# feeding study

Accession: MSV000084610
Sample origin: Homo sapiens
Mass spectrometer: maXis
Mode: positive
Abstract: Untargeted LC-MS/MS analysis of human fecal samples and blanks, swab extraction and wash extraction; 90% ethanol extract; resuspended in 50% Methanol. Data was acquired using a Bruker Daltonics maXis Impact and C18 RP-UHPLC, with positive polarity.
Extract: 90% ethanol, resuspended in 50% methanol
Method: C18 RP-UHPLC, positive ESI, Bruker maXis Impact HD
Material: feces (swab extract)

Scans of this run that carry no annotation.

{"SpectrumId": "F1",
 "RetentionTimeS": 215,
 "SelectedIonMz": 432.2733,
 "masses": [87.0427, 89.0579, 90.0615, 131.0681, 133.0834, 134.0867, 177.1091, 178.1118, 221.1339, 227.1010, 327.1942, 371.2227, 415.2468],
 "heights": [5, 81, 5, 3, 100, 7, 31, 2, 4, 5, 2, 3, 13]}

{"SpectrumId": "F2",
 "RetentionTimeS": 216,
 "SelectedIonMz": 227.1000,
 "masses": [100.9890, 118.9991, 126.0415, 139.0490, 145.0144, 148.0549, 161.0620, 163.0252, 181.0359, 183.0748, 189.0401, 205.0864, 207.0504, 227.0994],
 "heights": [50, 21, 11, 31, 100, 19, 51, 78, 21, 20, 68, 26, 71, 12]}

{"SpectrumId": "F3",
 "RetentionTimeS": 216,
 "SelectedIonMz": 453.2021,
 "masses": [393.2030, 394.2070, 451.2075, 453.2028],
 "heights": [29, 6, 100, 38]}

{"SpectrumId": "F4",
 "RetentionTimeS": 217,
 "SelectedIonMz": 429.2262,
 "masses": [87.0428, 89.0579, 90.0614, 103.0375, 131.0676, 133.0836, 134.0869, 175.0938, 177.1089, 221.1339, 327.1962, 415.2466],
 "heights": [6, 95, 3, 15, 4, 100, 4, 4, 28, 5, 2, 11]}

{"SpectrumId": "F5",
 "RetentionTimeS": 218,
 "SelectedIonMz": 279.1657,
 "masses": [86.0947, 97.0620, 103.0527, 105.0679, 107.0470, 120.0783, 121.0810, 123.0781, 133.0614, 139.0406, 147.0793, 171.0404, 189.0491, 265.0851],
 "heights": [11, 4, 12, 3, 5, 100, 8, 5, 3, 7, 4, 4, 8, 4]}

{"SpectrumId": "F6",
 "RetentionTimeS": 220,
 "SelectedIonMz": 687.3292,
 "masses": [133.0851, 137.0566, 185.0797, 187.1048, 213.1186, 261.1193, 353.1528, 427.1819, 439.1890, 442.2604, 497.2175, 525.2800, 684.3252, 687.3286],
 "heights": [1, 1, 2, 1, 5, 1, 1, 1, 1, 1, 1, 4, 2, 100]}

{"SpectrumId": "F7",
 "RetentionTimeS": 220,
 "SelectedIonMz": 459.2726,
 "masses": [87.0423, 89.0579, 90.0615, 131.0682, 133.0833, 134.0867, 175.0933, 177.1088, 178.1123, 221.1343],
 "heights": [5, 79, 4, 3, 100, 9, 2, 28, 3, 2]}

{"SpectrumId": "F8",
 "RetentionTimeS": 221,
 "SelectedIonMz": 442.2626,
 "masses": [72.0792, 107.0468, 149.0572, 205.1301, 206.1141, 207.1172, 220.1289, 223.1402, 276.2021, 277.1873, 278.1891, 294.2119, 425.2359, 442.2615],
 "heights": [3, 11, 5, 18, 100, 15, 8, 4, 10, 14, 3, 9, 7, 28]}

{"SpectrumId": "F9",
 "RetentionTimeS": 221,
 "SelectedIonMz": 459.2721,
 "masses": [87.0420, 89.0579, 90.0611, 131.0670, 133.0832, 134.0862, 177.1088],
 "heights": [7, 100, 6, 2, 62, 5, 10]}

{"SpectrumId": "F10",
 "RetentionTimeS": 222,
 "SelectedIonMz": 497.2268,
 "masses": [437.2285, 438.2319, 495.2325, 497.2274],
 "heights": [18, 3, 100, 72]}

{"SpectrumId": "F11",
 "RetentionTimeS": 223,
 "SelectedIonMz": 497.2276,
 "masses": [437.2284, 438.2326, 495.2325, 497.2281],
 "heights": [21, 4, 100, 37]}

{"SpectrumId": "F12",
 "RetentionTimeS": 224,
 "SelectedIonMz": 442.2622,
 "masses": [86.0942, 107.0470, 120.0782, 129.0998, 159.0760, 164.0701, 205.1313, 206.1137, 207.1145, 223.1430, 276.2045, 277.1866, 425.2406, 442.2628],
 "heights": [9, 12, 6, 11, 5, 6, 5, 100, 12, 6, 12, 12, 8, 32]}

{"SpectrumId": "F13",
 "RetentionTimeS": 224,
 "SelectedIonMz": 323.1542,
 "masses": [96.0785, 124.0730, 136.0730, 137.0763, 164.0675, 165.0708, 182.0779],
 "heights": [2, 23, 41, 3, 100, 7, 14]}

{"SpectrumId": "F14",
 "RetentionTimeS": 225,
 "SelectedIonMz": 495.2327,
 "masses": [127.0854, 136.0736, 159.1124, 164.0675, 182.0786, 187.1036, 188.0701, 393.2093, 437.2285, 438.2311, 439.2309, 475.2388, 493.2439, 495.2331],
 "heights": [1, 1, 1, 1, 2, 1, 1, 1, 16, 5, 1, 1, 1, 100]}

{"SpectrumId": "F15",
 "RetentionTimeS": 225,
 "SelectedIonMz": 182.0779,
 "masses": [77.0368, 81.0685, 83.0849, 91.0526, 97.9671, 108.0782, 119.0812, 122.0604, 123.0768, 125.0484, 136.0726, 137.0752, 164.0670, 180.1367],
 "heights": [10, 5, 4, 15, 4, 5, 5, 4, 24, 4, 100, 11, 9, 6]}

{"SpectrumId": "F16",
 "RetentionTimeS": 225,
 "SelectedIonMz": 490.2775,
 "masses": [84.0808, 86.0949, 89.0586, 103.0379, 133.0845, 136.0727, 171.1118, 175.0910, 177.1093, 182.0786, 183.1455, 201.1224, 243.1373, 437.2290],
 "heights": [25, 80, 29, 100, 93, 27, 27, 30, 30, 55, 31, 25, 28, 71]}

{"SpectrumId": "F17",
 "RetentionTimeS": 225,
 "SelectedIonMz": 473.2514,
 "masses": [87.0421, 89.0579, 103.0367, 133.0829, 149.0577, 177.1096, 197.1236, 205.1307, 206.1126, 207.1145, 235.1399, 236.1244, 237.1298, 455.2362],
 "heights": [13, 70, 12, 100, 13, 30, 9, 16, 65, 14, 29, 83, 9, 11]}

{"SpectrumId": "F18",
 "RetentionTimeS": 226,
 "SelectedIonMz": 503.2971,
 "masses": [87.0421, 89.0578, 90.0613, 131.0681, 133.0831, 134.0865, 175.0934, 177.1087, 178.1118],
 "heights": [8, 100, 5, 4, 85, 7, 2, 21, 2]}

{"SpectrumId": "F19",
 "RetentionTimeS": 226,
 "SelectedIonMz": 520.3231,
 "masses": [87.0419, 89.0577, 90.0614, 131.0676, 133.0832, 134.0865, 175.0932, 177.1086, 178.1120, 221.1340, 265.1597, 271.1256, 503.2966, 504.2996],
 "heights": [4, 62, 3, 4, 100, 8, 3, 39, 4, 7, 2, 8, 14, 4]}

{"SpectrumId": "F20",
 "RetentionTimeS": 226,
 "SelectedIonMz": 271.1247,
 "masses": [100.9884, 139.0489, 145.0143, 161.0614, 163.0246, 181.0347, 183.0738, 189.0400, 207.0499, 227.0994, 233.0651, 249.1119, 251.0756, 271.1246],
 "heights": [31, 22, 65, 41, 62, 32, 30, 78, 69, 30, 100, 43, 59, 61]}

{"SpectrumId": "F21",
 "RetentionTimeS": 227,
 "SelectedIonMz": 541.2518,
 "masses": [481.2472, 539.2574, 541.2517],
 "heights": [1, 10, 100]}

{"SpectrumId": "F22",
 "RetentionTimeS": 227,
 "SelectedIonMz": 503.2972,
 "masses": [87.0420, 89.0577, 90.0616, 131.0678, 133.0832, 134.0866, 177.1085, 178.1116, 221.1338],
 "heights": [8, 100, 5, 3, 88, 7, 23, 3, 2]}

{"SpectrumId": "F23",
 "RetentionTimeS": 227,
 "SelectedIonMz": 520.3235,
 "masses": [87.0419, 89.0577, 90.0613, 131.0675, 133.0831, 134.0864, 175.0924, 177.1086, 178.1119, 221.1340, 265.1593, 271.1254, 503.2967, 504.3007],
 "heights": [6, 65, 3, 4, 100, 7, 3, 36, 3, 5, 3, 2, 13, 3]}

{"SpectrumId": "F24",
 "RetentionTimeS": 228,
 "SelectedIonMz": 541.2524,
 "masses": [481.2535, 482.2547, 539.2571, 541.2526],
 "heights": [13, 3, 100, 64]}

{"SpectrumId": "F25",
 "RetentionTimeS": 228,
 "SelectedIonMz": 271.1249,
 "masses": [100.9889, 139.0479, 145.0141, 161.0610, 163.0249, 181.0361, 183.0736, 189.0392, 207.0502, 227.1003, 233.0647, 249.1120, 251.0747, 271.1247],
 "heights": [27, 26, 65, 54, 62, 20, 26, 93, 73, 23, 100, 43, 75, 71]}

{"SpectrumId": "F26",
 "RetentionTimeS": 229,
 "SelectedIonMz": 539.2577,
 "masses": [481.2529, 482.2554, 483.2604, 539.2576],
 "heights": [16, 3, 1, 100]}

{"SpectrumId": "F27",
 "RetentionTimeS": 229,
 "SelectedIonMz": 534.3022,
 "masses": [86.0942, 87.0419, 89.0574, 103.0370, 131.0676, 133.0831, 147.0611, 171.1092, 175.0931, 177.1069, 235.1098, 276.1165, 481.2508, 517.2755],
 "heights": [14, 13, 44, 100, 11, 73, 17, 8, 7, 24, 10, 10, 50, 8]}

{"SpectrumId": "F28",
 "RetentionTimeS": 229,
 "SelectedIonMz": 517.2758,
 "masses": [87.0415, 89.0578, 90.0611, 103.0362, 131.0668, 133.0831, 134.0869, 147.0619, 175.0925, 177.1090, 187.1034, 221.1317, 265.1586, 503.3014],
 "heights": [9, 79, 2, 9, 5, 100, 4, 2, 4, 35, 5, 4, 3, 10]}

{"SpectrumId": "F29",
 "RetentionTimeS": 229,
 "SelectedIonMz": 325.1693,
 "masses": [83.0841, 124.0760, 126.0891, 135.0406, 136.0735, 137.0562, 137.0760, 163.0347, 164.0680, 165.0490, 182.0784, 200.0867, 233.0645, 323.1391],
 "heights": [36, 11, 59, 15, 100, 25, 12, 39, 67, 19, 50, 15, 11, 11]}

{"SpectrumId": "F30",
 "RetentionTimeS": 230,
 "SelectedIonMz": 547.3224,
 "masses": [87.0423, 89.0578, 90.0614, 131.0672, 133.0830, 134.0868, 175.0927, 177.1084, 178.1122, 221.1340],
 "heights": [8, 77, 4, 5, 100, 7, 3, 29, 3, 3]}

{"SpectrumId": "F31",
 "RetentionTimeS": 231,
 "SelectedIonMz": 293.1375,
 "masses": [145.0144, 161.0614, 163.0242, 174.0694, 183.0745, 189.0394, 196.0816, 207.0504, 233.0650, 249.1121, 251.0756, 271.1250, 277.0901, 293.1375],
 "heights": [51, 57, 60, 24, 27, 70, 25, 81, 100, 27, 68, 56, 69, 93]}

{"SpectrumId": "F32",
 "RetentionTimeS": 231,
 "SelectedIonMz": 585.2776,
 "masses": [583.2815, 585.2771],
 "heights": [6, 100]}

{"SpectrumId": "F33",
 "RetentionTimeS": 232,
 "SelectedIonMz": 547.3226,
 "masses": [87.0423, 89.0578, 90.0617, 117.0879, 131.0673, 133.0831, 134.0869, 175.0928, 177.1088, 178.1123, 221.1333],
 "heights": [7, 83, 4, 2, 5, 100, 8, 3, 29, 3, 3]}

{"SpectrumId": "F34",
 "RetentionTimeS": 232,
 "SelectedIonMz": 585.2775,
 "masses": [525.2781, 583.2833, 585.2783],
 "heights": [9, 100, 97]}

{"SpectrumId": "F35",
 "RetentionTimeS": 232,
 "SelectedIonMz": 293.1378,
 "masses": [100.9896, 139.0489, 145.0141, 161.0620, 163.0255, 183.0741, 189.0401, 207.0498, 233.0653, 249.1136, 251.0748, 271.1254, 277.0902, 293.1363],
 "heights": [22, 27, 56, 58, 43, 29, 85, 67, 100, 26, 73, 39, 56, 71]}

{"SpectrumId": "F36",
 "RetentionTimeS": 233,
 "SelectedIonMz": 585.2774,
 "masses": [525.2793, 526.2817, 583.2833, 585.2778],
 "heights": [10, 3, 100, 60]}

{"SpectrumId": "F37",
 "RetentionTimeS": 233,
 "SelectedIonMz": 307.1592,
 "masses": [123.0398, 124.0736, 126.0881, 133.0818, 136.0724, 137.0754, 138.0880, 139.0897, 152.0665, 164.0674, 165.0717, 166.0813, 180.0999, 182.0777],
 "heights": [3, 7, 5, 3, 57, 2, 42, 5, 12, 100, 6, 2, 5, 3]}

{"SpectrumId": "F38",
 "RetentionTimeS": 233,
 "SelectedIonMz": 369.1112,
 "masses": [84.0795, 105.0679, 119.0456, 120.0774, 121.0969, 147.0407, 175.0345, 176.0364, 207.0607, 208.0638, 209.0756, 265.0865, 311.1368, 367.1606],
 "heights": [8, 7, 27, 12, 8, 28, 70, 8, 100, 16, 34, 7, 6, 6]}

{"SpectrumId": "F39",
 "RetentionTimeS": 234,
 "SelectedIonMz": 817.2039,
 "masses": [127.0364, 175.0354, 207.0611, 208.0642, 209.0670, 225.0720, 287.0486, 288.0542, 291.0804, 351.1004, 352.1044, 369.1114, 370.1135],
 "heights": [4, 8, 100, 13, 2, 2, 23, 4, 2, 14, 2, 24, 5]}

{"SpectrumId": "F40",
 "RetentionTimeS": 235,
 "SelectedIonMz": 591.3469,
 "masses": [87.0422, 89.0576, 90.0607, 131.0666, 133.0829, 134.0861, 175.0930, 177.1082, 178.1125, 221.1331, 591.3460],
 "heights": [7, 71, 3, 6, 100, 7, 5, 32, 3, 5, 2]}

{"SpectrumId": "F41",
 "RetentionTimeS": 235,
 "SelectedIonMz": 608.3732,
 "masses": [87.0419, 89.0576, 131.0675, 133.0829, 134.0860, 175.0927, 177.1086, 178.1110, 221.1338, 265.1586, 309.1835, 591.3461, 592.3514, 608.3717],
 "heights": [5, 56, 5, 100, 8, 6, 44, 4, 10, 4, 3, 18, 6, 6]}

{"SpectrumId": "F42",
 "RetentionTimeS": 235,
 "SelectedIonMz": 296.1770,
 "masses": [73.0268, 80.0523, 84.0778, 89.0578, 102.0643, 123.0412, 123.0783, 124.0779, 131.0468, 133.0835, 139.0727, 149.0554, 177.1082, 237.1076],
 "heights": [39, 6, 6, 100, 6, 14, 7, 13, 8, 30, 5, 8, 6, 7]}

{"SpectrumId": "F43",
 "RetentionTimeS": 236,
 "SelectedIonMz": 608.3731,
 "masses": [87.0420, 89.0576, 90.0615, 131.0674, 133.0828, 134.0863, 175.0928, 177.1086, 178.1117, 221.1335, 265.1591, 591.3467, 592.3521, 608.3719],
 "heights": [6, 59, 4, 5, 100, 6, 6, 43, 4, 10, 5, 20, 6, 6]}

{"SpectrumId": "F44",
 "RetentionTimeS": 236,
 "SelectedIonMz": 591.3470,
 "masses": [87.0418, 89.0579, 90.0621, 117.0879, 131.0667, 133.0830, 134.0859, 175.0915, 177.1082, 221.1343, 267.1533],
 "heights": [8, 71, 4, 2, 6, 100, 7, 3, 30, 5, 4]}

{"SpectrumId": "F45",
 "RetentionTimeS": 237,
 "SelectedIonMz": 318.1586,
 "masses": [73.0265, 89.0578, 102.0651, 108.0782, 124.0733, 133.0835, 136.0724, 150.0877, 152.0668, 180.0985, 194.0753, 195.0853, 196.0929, 301.1460],
 "heights": [41, 86, 17, 23, 39, 52, 33, 100, 55, 25, 23, 41, 61, 25]}

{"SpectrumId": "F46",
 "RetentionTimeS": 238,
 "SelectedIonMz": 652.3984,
 "masses": [87.0421, 89.0577, 131.0674, 133.0830, 134.0864, 175.0926, 177.1084, 178.1120, 221.1339, 265.1595, 309.1847, 635.3715, 636.3745, 652.3973],
 "heights": [6, 50, 6, 100, 8, 7, 49, 5, 11, 5, 4, 24, 8, 11]}

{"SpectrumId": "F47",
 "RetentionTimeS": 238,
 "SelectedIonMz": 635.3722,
 "masses": [87.0420, 89.0577, 90.0609, 117.0885, 131.0677, 133.0830, 134.0861, 175.0928, 177.1084, 178.1120, 221.1330, 635.3700],
 "heights": [8, 63, 4, 2, 7, 100, 6, 5, 34, 4, 5, 2]}

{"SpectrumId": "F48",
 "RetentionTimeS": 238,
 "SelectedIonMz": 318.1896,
 "masses": [73.0269, 89.0578, 102.0646, 124.0734, 133.0830, 136.0724, 150.0882, 151.0911, 152.0676, 177.1091, 178.0831, 195.0850, 196.0926, 301.1496],
 "heights": [41, 78, 17, 26, 36, 16, 100, 9, 18, 9, 18, 30, 79, 14]}

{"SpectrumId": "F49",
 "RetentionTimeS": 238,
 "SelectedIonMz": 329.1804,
 "masses": [73.0255, 87.0431, 89.0577, 123.0207, 123.0769, 133.0833, 144.0719, 149.0562, 164.0691, 165.0702, 177.1082, 193.0639, 217.0948, 219.0762],
 "heights": [5, 10, 100, 6, 5, 62, 10, 5, 5, 7, 29, 5, 7, 5]}

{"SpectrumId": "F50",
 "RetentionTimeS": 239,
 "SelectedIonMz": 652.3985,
 "masses": [87.0419, 89.0577, 131.0677, 133.0830, 134.0864, 175.0926, 177.1082, 178.1124, 221.1333, 265.1584, 309.1841, 635.3720, 636.3763, 652.3984],
 "heights": [6, 59, 7, 100, 8, 7, 43, 5, 10, 4, 4, 19, 8, 11]}

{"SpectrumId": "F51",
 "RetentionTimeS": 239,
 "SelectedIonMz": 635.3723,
 "masses": [87.0420, 89.0577, 131.0674, 133.0830, 134.0864, 175.0926, 177.1086, 178.1134, 221.1333, 265.1587, 329.1480, 635.3732],
 "heights": [10, 67, 5, 100, 7, 6, 34, 3, 6, 3, 3, 3]}

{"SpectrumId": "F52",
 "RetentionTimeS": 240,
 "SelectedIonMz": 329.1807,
 "masses": [83.0836, 87.0414, 89.0577, 93.0676, 123.0425, 131.0657, 133.0824, 134.0878, 135.0787, 137.0584, 144.0704, 177.1084, 193.0603, 195.0719],
 "heights": [10, 18, 100, 10, 14, 13, 88, 9, 10, 10, 9, 39, 12, 9]}

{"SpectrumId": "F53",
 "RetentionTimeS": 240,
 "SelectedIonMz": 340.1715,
 "masses": [73.0275, 89.0577, 102.0662, 124.0731, 133.0826, 136.0730, 145.0228, 164.0670, 165.0726, 177.1061, 209.0738, 277.0871, 337.6657, 340.1719],
 "heights": [27, 100, 17, 22, 92, 29, 28, 40, 24, 35, 31, 17, 26, 23]}

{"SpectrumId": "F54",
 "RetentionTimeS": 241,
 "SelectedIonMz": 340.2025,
 "masses": [73.0266, 80.0531, 87.0413, 89.0573, 90.0602, 102.0652, 124.0771, 133.0832, 134.0868, 136.0729, 164.0676, 165.0707, 177.1092, 209.0742],
 "heights": [40, 13, 13, 100, 5, 12, 11, 55, 4, 6, 15, 6, 16, 3]}

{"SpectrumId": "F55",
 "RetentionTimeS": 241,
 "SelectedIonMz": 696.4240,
 "masses": [87.0418, 89.0577, 131.0673, 133.0829, 134.0864, 175.0930, 177.1082, 178.1116, 221.1338, 265.1595, 373.1321, 679.3976, 680.4026, 696.4221],
 "heights": [6, 49, 7, 100, 7, 7, 45, 3, 11, 5, 4, 22, 9, 14]}

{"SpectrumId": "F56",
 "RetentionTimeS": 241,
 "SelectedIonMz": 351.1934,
 "masses": [73.0268, 80.0515, 87.0427, 89.0575, 90.0611, 102.0646, 131.0669, 133.0830, 144.0731, 159.0845, 177.1084, 217.0995, 221.1339, 235.0905],
 "heights": [9, 4, 11, 100, 7, 6, 4, 69, 7, 4, 24, 4, 5, 4]}

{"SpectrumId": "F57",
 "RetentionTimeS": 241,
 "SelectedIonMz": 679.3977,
 "masses": [87.0424, 89.0578, 90.0603, 131.0673, 133.0831, 134.0868, 175.0916, 177.1087, 178.1117, 213.1221, 219.1186, 221.1331, 265.1625, 679.3976],
 "heights": [11, 68, 3, 7, 100, 8, 6, 40, 4, 3, 2, 9, 2, 3]}

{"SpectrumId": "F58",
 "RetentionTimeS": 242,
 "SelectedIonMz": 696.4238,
 "masses": [87.0426, 89.0577, 90.0603, 131.0676, 133.0829, 134.0865, 175.0927, 177.1082, 178.1105, 221.1328, 373.1292, 679.3977, 680.3978, 696.4208],
 "heights": [8, 53, 3, 5, 100, 7, 9, 41, 5, 11, 5, 19, 7, 18]}

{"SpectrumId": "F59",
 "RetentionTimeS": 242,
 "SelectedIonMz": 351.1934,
 "masses": [89.0576, 102.0643, 124.0748, 125.0789, 131.0666, 133.0825, 134.0896, 144.0753, 155.0656, 173.0935, 177.1088, 221.1371, 293.1323, 349.1566],
 "heights": [100, 9, 9, 7, 11, 73, 8, 12, 6, 7, 43, 7, 10, 16]}

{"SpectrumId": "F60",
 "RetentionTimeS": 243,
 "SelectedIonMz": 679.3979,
 "masses": [87.0412, 89.0573, 131.0676, 133.0830, 134.0863, 137.0538, 175.0927, 177.1075, 209.0754, 213.1177, 221.1328, 265.1579, 288.1386, 357.1393],
 "heights": [4, 46, 6, 100, 4, 3, 6, 37, 4, 6, 6, 6, 6, 3]}

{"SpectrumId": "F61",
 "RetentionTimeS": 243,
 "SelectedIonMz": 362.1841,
 "masses": [73.0274, 80.0538, 87.0435, 89.0575, 102.0648, 120.0775, 123.0772, 124.0781, 133.0829, 177.1072, 233.0680, 359.6781, 360.1797, 362.1840],
 "heights": [36, 10, 12, 100, 17, 9, 9, 21, 83, 26, 12, 16, 9, 34]}

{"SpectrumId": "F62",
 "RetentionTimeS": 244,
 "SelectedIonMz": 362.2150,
 "masses": [73.0264, 73.0631, 80.0526, 87.0420, 89.0574, 90.0603, 102.0648, 120.0786, 124.0774, 131.0679, 133.0824, 134.0869, 177.1087, 235.1377],
 "heights": [37, 2, 14, 11, 100, 6, 13, 4, 8, 3, 53, 3, 11, 3]}

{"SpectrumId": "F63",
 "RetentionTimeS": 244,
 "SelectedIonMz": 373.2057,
 "masses": [73.0264, 87.0419, 89.0575, 90.0612, 131.0663, 133.0828, 136.0733, 144.0711, 150.0764, 162.0529, 175.1452, 177.1080, 303.1356, 347.1577],
 "heights": [7, 7, 100, 5, 9, 77, 5, 5, 5, 5, 6, 38, 5, 4]}

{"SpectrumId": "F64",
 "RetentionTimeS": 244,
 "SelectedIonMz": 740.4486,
 "masses": [87.0410, 89.0572, 117.0880, 131.0670, 133.0830, 134.0869, 175.0929, 177.1082, 221.1325, 265.1600, 309.1820, 723.4210, 724.4254, 740.4482],
 "heights": [8, 49, 4, 7, 100, 8, 6, 43, 12, 4, 4, 25, 9, 17]}

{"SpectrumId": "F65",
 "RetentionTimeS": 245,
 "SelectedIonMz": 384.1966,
 "masses": [89.0576, 133.0831, 177.1077, 181.0379, 197.0715, 207.0521, 220.1282, 233.0641, 237.1541, 251.0759, 381.1887, 381.6901, 382.1854, 384.1955],
 "heights": [15, 12, 11, 6, 4, 5, 9, 8, 7, 5, 5, 14, 6, 100]}

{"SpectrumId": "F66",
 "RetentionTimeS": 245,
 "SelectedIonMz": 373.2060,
 "masses": [73.0272, 89.0578, 109.0993, 119.0848, 120.0789, 131.0688, 133.0822, 134.0866, 137.0554, 139.0722, 148.0724, 177.1069, 246.1223, 330.1803],
 "heights": [12, 100, 8, 7, 7, 7, 52, 7, 6, 7, 6, 31, 15, 8]}

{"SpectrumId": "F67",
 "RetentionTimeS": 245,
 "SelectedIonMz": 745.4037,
 "masses": [133.0828, 745.4031],
 "heights": [1, 100]}

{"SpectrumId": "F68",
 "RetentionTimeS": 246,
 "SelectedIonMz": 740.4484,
 "masses": [87.0435, 89.0577, 90.0615, 131.0664, 133.0827, 134.0865, 175.0913, 177.1089, 221.1333, 265.1594, 309.1850, 723.4228, 724.4246, 740.4472],
 "heights": [10, 46, 6, 9, 100, 8, 7, 51, 14, 6, 7, 22, 9, 22]}

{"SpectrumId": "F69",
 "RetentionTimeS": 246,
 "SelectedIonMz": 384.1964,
 "masses": [73.0274, 80.0535, 87.0416, 89.0576, 102.0656, 124.0774, 133.0826, 177.1080, 220.1284, 258.1300, 259.1316, 260.1212, 381.6924, 384.1984],
 "heights": [31, 17, 15, 100, 27, 11, 89, 28, 9, 29, 24, 23, 8, 52]}

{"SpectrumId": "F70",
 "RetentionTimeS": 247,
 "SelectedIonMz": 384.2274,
 "masses": [73.0277, 80.0533, 87.0410, 89.0574, 90.0607, 102.0651, 115.0722, 124.0775, 133.0826, 177.1083, 209.0725, 258.1317, 259.1308, 260.1201],
 "heights": [35, 11, 8, 100, 6, 24, 7, 12, 59, 16, 5, 25, 15, 8]}

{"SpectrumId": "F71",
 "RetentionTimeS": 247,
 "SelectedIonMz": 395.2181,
 "masses": [73.0268, 80.0519, 87.0418, 89.0574, 102.0649, 124.0735, 133.0831, 144.0744, 177.1087, 180.0979, 181.1010, 272.1241, 303.1640, 393.2090],
 "heights": [8, 7, 6, 86, 6, 20, 56, 8, 28, 100, 16, 16, 10, 6]}

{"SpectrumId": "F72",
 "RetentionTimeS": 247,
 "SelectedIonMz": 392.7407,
 "masses": [73.0263, 87.0421, 89.0571, 102.0655, 124.0742, 133.0821, 134.0888, 177.1078, 180.0984, 181.0993, 221.1341, 272.1248, 303.1613, 391.1870],
 "heights": [12, 9, 78, 12, 22, 57, 7, 24, 100, 9, 5, 6, 7, 6]}

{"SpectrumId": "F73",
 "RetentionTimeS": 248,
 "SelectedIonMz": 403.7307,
 "masses": [89.0585, 133.0836, 161.0582, 166.0836, 177.1079, 189.0389, 206.1151, 221.1340, 233.0640, 262.1220, 277.0885, 279.1287, 321.1169, 381.1905],
 "heights": [100, 67, 22, 27, 45, 23, 32, 15, 30, 15, 16, 16, 20, 32]}

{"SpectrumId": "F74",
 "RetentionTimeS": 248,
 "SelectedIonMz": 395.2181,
 "masses": [86.0943, 89.0575, 120.0784, 124.0730, 133.0824, 138.0878, 177.1065, 180.0983, 181.1010, 209.0722, 272.1269, 303.1617, 304.1670, 393.1984],
 "heights": [4, 23, 9, 19, 16, 7, 11, 100, 10, 4, 6, 10, 4, 6]}

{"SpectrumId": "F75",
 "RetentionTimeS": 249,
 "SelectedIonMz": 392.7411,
 "masses": [86.0944, 89.0579, 107.0815, 120.0778, 123.0777, 124.0724, 133.0830, 162.0864, 166.0838, 180.0979, 181.1008, 199.1739, 209.0737, 303.1627],
 "heights": [8, 15, 3, 12, 3, 19, 9, 3, 3, 100, 6, 6, 3, 8]}

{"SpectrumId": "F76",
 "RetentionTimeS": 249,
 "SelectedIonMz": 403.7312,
 "masses": [73.0268, 80.0532, 87.0413, 89.0571, 111.0723, 123.0392, 124.0755, 133.0822, 144.0764, 166.0811, 177.1097, 201.0503, 206.1139, 279.1303],
 "heights": [23, 8, 12, 100, 8, 18, 16, 65, 8, 9, 11, 7, 9, 10]}

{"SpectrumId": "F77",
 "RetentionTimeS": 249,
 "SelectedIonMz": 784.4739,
 "masses": [89.0572, 133.0826, 134.0842, 177.1077, 207.0621, 229.1501, 267.1116, 287.0485, 403.1865, 411.1910, 441.1970, 455.2159, 767.4540, 784.4764],
 "heights": [36, 100, 26, 42, 15, 16, 17, 36, 32, 18, 17, 15, 25, 37]}

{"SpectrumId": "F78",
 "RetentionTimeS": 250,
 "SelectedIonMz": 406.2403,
 "masses": [73.0256, 80.0526, 87.0416, 89.0575, 97.0622, 124.0760, 133.0834, 166.0847, 177.1057, 180.1006, 206.1150, 209.0748, 265.1521, 279.1243],
 "heights": [36, 19, 10, 84, 24, 16, 100, 12, 23, 10, 15, 10, 10, 14]}

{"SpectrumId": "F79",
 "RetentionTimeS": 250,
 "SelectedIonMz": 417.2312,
 "masses": [73.0272, 87.0414, 89.0579, 123.0386, 133.0827, 159.0880, 166.0831, 177.1095, 209.0737, 221.1346, 249.1509, 293.1391, 294.1527, 295.1595],
 "heights": [14, 12, 100, 21, 61, 12, 14, 30, 15, 12, 18, 12, 44, 17]}

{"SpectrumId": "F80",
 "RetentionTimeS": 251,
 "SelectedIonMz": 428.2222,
 "masses": [73.0263, 87.0425, 89.0573, 102.0662, 133.0829, 177.1079, 180.0969, 209.0720, 267.1200, 290.0974, 303.1193, 304.1119, 425.7156, 428.2219],
 "heights": [17, 8, 62, 9, 45, 26, 23, 9, 8, 8, 7, 14, 24, 100]}

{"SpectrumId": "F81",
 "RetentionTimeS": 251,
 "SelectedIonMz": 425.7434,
 "masses": [73.0267, 80.0523, 87.0426, 89.0578, 101.0552, 102.0652, 124.0765, 133.0834, 155.0966, 177.1081, 180.0975, 181.0996, 237.1021, 304.1120],
 "heights": [28, 14, 13, 93, 13, 35, 30, 100, 13, 22, 47, 12, 12, 34]}

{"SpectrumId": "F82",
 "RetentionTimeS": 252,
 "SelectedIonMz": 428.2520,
 "masses": [73.0269, 87.0422, 89.0573, 102.0640, 123.0767, 124.0763, 133.0828, 177.1075, 180.0984, 209.0733, 244.0904, 304.1108, 305.1153, 306.1255],
 "heights": [35, 12, 100, 27, 10, 20, 64, 10, 12, 11, 12, 45, 16, 9]}

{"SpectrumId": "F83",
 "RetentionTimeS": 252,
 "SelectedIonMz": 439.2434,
 "masses": [87.0419, 89.0577, 102.0647, 123.0767, 133.0826, 134.0878, 177.1066, 180.0961, 195.0984, 217.1173, 224.1238, 263.0788, 267.1152, 437.2274],
 "heights": [15, 100, 16, 11, 98, 10, 60, 22, 11, 10, 34, 10, 15, 25]}

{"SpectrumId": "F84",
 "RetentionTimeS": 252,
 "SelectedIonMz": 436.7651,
 "masses": [89.0576, 102.0635, 124.0748, 133.0828, 144.0739, 166.0863, 177.1078, 180.0967, 221.1327, 224.1229, 233.0727, 237.1031, 310.1248, 435.2157],
 "heights": [100, 10, 17, 76, 12, 11, 39, 10, 9, 19, 11, 10, 14, 13]}

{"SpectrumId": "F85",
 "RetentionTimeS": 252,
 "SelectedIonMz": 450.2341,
 "masses": [89.0578, 120.0811, 125.0928, 133.0827, 166.0855, 169.0823, 177.1080, 180.0998, 218.0978, 233.0712, 251.0791, 447.2249, 447.7240, 450.2328],
 "heights": [6, 5, 5, 12, 4, 4, 7, 5, 4, 15, 5, 7, 16, 100]}

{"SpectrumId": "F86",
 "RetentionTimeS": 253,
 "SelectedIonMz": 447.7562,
 "masses": [89.0572, 130.0626, 133.0824, 144.0740, 149.0587, 166.0814, 177.1072, 197.0713, 233.0721, 234.0773, 235.0782, 237.1049, 239.1196, 240.1066],
 "heights": [41, 12, 48, 13, 12, 12, 14, 12, 100, 24, 22, 22, 20, 16]}

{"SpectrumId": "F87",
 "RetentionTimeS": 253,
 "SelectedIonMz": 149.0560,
 "masses": [77.0366, 95.0464, 105.0309, 106.0328, 149.0551],
 "heights": [31, 14, 100, 8, 17]}

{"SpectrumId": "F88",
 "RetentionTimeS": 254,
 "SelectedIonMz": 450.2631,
 "masses": [73.0263, 80.0523, 89.0566, 102.0662, 123.0779, 133.0825, 177.1083, 213.0731, 231.0871, 233.0726, 234.0744, 239.0549, 239.1183, 275.0727],
 "heights": [24, 18, 94, 16, 23, 72, 35, 26, 19, 100, 25, 18, 31, 26]}

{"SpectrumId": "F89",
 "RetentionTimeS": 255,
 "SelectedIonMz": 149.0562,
 "masses": [77.0365, 78.0386, 95.0463, 105.0309, 106.0341, 149.0566],
 "heights": [33, 3, 13, 100, 10, 12]}

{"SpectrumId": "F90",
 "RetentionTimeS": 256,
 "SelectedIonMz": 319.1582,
 "masses": [106.0625, 124.0726, 134.0565, 135.0643, 136.0724, 148.0720, 149.0774, 166.0824, 167.0856, 176.0669, 194.0763, 195.0804, 258.1063, 259.1379],
 "heights": [10, 6, 19, 9, 4, 100, 14, 68, 6, 19, 59, 6, 8, 5]}

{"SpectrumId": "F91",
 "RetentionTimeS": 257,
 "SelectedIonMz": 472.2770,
 "masses": [89.0573, 102.0643, 109.0984, 124.0765, 127.1078, 133.0828, 209.0734, 233.0736, 267.1156, 325.1590, 344.1643, 345.1695, 346.1703, 469.2445],
 "heights": [26, 17, 73, 11, 46, 30, 15, 15, 22, 12, 52, 100, 27, 11]}
